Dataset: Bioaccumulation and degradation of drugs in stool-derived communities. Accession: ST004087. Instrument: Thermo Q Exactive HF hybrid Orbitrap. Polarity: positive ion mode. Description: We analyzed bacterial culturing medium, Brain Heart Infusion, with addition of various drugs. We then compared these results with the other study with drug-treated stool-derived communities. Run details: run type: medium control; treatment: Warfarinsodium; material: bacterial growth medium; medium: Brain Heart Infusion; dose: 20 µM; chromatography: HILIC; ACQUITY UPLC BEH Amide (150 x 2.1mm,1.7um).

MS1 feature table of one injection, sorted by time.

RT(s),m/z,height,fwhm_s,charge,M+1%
169,272.124,4.7e5,3,-,-
169,346.172,4.6e5,2,-,-
169,486.305,3.4e5,2,-,-
170,159.076,4.3e6,4,-,-
170,566.293,2.5e6,2,1,20
170,283.650,1.6e6,2,-,-
170,354.213,9.2e5,2,-,-
170,371.240,8.2e5,3,-,-
170,422.240,7.1e5,2,-,-
170,337.161,5.8e5,2,-,-
170,203.139,3.6e6,2,1,12
170,204.098,3.0e6,2,-,-
170,301.151,2.8e6,2,-,-
170,282.118,2.7e6,4,-,-
170,238.155,2.7e6,3,1,13
170,198.053,1.6e6,2,-,-
170,379.209,1.5e6,3,-,-
170,364.153,1.4e6,2,-,-
170,373.256,1.4e6,3,-,-
170,408.234,1.2e6,2,-,-
170,359.192,9.4e5,3,-,-
170,218.186,9.2e5,2,-,-
170,365.218,8.3e5,3,-,-
170,228.171,7.6e5,3,-,-
170,254.150,5.6e5,3,-,-
170,558.288,4.5e5,2,-,-
171,326.182,4.2e6,3,1,17
171,454.303,3.2e6,2,1,21
171,713.419,2.4e6,2,1,42
171,131.129,2.0e6,2,-,-
171,458.224,2.0e6,3,-,-
171,227.655,1.8e6,3,2,27
171,212.139,1.6e6,2,-,-
171,415.194,1.4e6,2,1,24
171,447.227,1.1e6,3,2,53
171,427.230,6.6e5,4,-,-
171,238.045,5.6e5,2,-,-
171,172.121,5.5e5,4,-,-
171,99.303,5.2e5,2,-,-
171,189.123,5.2e5,4,-,-
171,99.305,4.4e5,2,-,-
171,124.039,3.6e5,3,-,-
171,476.235,3.6e5,3,-,-
171,451.230,3.3e5,3,-,-
171,170.092,4.1e6,2,-,-
171,644.307,4.1e6,2,1,33
171,341.218,2.9e6,3,1,16
171,723.364,2.9e6,2,3,122
171,274.212,2.7e6,2,-,-
171,315.166,2.1e6,2,-,-
171,213.171,1.4e6,2,-,-
171,343.234,1.4e6,4,-,-
171,211.108,1.4e6,2,-,-
171,511.251,1.4e6,3,1,41
171,319.150,1.1e6,2,-,-
171,374.204,8.0e5,3,-,-
171,533.268,7.4e5,2,-,-
171,157.134,6.9e5,2,-,-
171,131.333,6.7e5,3,-,-
171,460.234,6.4e5,2,-,-
171,391.182,6.4e5,8,-,-
171,434.224,6.2e5,4,-,-
171,164.129,5.8e5,2,-,-
171,131.336,5.2e5,2,-,-
171,582.288,4.6e5,2,-,-
171,173.021,4.3e5,2,-,-
171,125.071,4.2e5,8,-,-
171,425.166,3.6e5,2,-,-
172,334.161,4.5e6,2,1,14
172,290.135,4.2e6,2,1,14
172,387.187,2.2e6,2,-,-
172,443.218,1.9e6,2,2,54
172,348.071,1.7e6,2,-,-
172,403.230,1.7e6,9,1,21
172,502.299,1.5e6,2,-,-
172,351.203,1.5e6,2,-,-
172,450.257,1.5e6,3,-,-
172,519.293,1.1e6,2,1,32
172,428.214,1.0e6,2,-,-
172,423.223,5.7e5,3,-,-
172,757.374,5.6e5,3,-,-
172,405.782,5.6e5,2,-,-
172,355.713,5.4e5,2,-,-
172,137.610,5.3e5,2,-,-
172,458.297,5.3e5,5,-,-
172,264.169,4.8e5,2,-,-
172,501.194,4.6e5,2,-,-
172,251.653,4.5e5,2,-,-
172,332.145,4.1e5,6,-,-
172,340.223,3.5e5,2,-,-
172,452.250,3.3e5,4,-,-
172,252.108,3.6e6,6,1,11
172,428.262,2.5e6,2,1,21
172,463.204,2.3e6,3,1,23
172,442.748,2.2e6,2,2,47
172,234.097,1.8e6,6,-,-
172,365.105,1.5e6,2,-,-
172,278.135,1.2e6,3,-,-
172,214.634,1.0e6,2,-,-
172,679.684,1.0e6,2,3,90
